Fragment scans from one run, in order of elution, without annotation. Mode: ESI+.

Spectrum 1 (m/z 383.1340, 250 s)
365.126:100 347.147:47 347.110:78 337.128:69 319.155:48 319.120:95 301.144:47 301.109:98 273.113:80 259.096:54 255.102:51 245.117:55 231.102:52 227.107:46

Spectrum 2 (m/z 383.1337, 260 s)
365.120:100 347.150:86 347.113:68 337.129:60 329.140:52 319.155:53 319.118:98 301.144:75 301.107:79 291.123:53 273.113:81 259.095:48 231.102:62 229.122:47

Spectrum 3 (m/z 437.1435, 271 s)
419.184:73 419.134:100 401.162:47 401.123:46 391.137:56 383.151:38 373.173:53 373.124:58 355.157:50 355.115:58 327.160:39 327.124:62 285.113:38 283.133:40

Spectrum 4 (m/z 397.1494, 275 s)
397.145:95 379.137:88 361.167:46 361.128:69 351.146:55 343.117:38 333.134:100 319.119:40 315.160:46 315.123:85 287.128:73 273.113:50 269.118:47 241.122:42

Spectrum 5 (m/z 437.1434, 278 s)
419.182:73 419.134:100 401.166:75 391.141:54 373.171:65 373.126:65 355.153:56 355.117:63 327.158:64 327.123:53 309.149:52 299.127:54 281.118:46 267.139:49

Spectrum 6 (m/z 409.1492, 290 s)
409.146:100 391.136:32 373.171:16 373.123:20 363.143:18 345.169:14 345.132:31 327.158:15 327.121:27 317.137:17 299.126:25 271.131:16 253.124:14 199.111:14

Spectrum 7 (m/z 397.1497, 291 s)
397.144:100 379.136:87 361.167:45 361.128:68 351.145:55 333.134:91 319.118:39 315.159:43 315.123:70 301.108:36 287.128:52 269.118:40 245.118:34 157.101:35

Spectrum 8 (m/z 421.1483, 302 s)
421.147:100 403.187:16 403.139:15 385.169:11 375.141:12 367.156:7 357.171:9 357.133:11 339.160:13 329.138:8 311.165:8 311.128:9 283.133:11 119.085:7

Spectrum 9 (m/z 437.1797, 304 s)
437.186:100 419.176:45 419.130:29 401.164:38 373.168:42 373.124:33 355.155:38 327.160:29 313.145:25 309.148:23 283.133:22 267.138:24 239.107:22 213.127:20

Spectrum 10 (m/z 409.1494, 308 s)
409.146:100 391.177:15 391.134:35 373.169:17 373.124:16 363.143:19 345.170:14 345.132:25 327.153:18 327.121:18 299.164:16 299.127:21 255.139:14 229.122:14

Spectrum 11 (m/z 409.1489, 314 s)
409.143:100 391.183:23 391.132:39 373.168:26 373.123:19 363.140:16 345.171:23 345.133:34 327.160:25 327.122:21 317.138:16 303.123:16 299.127:20 215.106:19

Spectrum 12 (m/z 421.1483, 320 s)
421.147:100 403.181:19 403.130:16 385.167:10 375.141:11 357.171:13 357.131:10 339.160:12 339.123:7 329.138:9 311.165:9 269.154:8 269.118:7 157.101:8

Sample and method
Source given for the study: environmental samples
MS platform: Q Exactive
Study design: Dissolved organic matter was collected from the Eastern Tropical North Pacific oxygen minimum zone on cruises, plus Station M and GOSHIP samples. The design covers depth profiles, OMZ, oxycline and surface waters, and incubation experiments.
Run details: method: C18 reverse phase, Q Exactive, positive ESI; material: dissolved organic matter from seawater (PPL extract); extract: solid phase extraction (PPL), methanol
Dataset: Lab ETNP 2017 and 2018
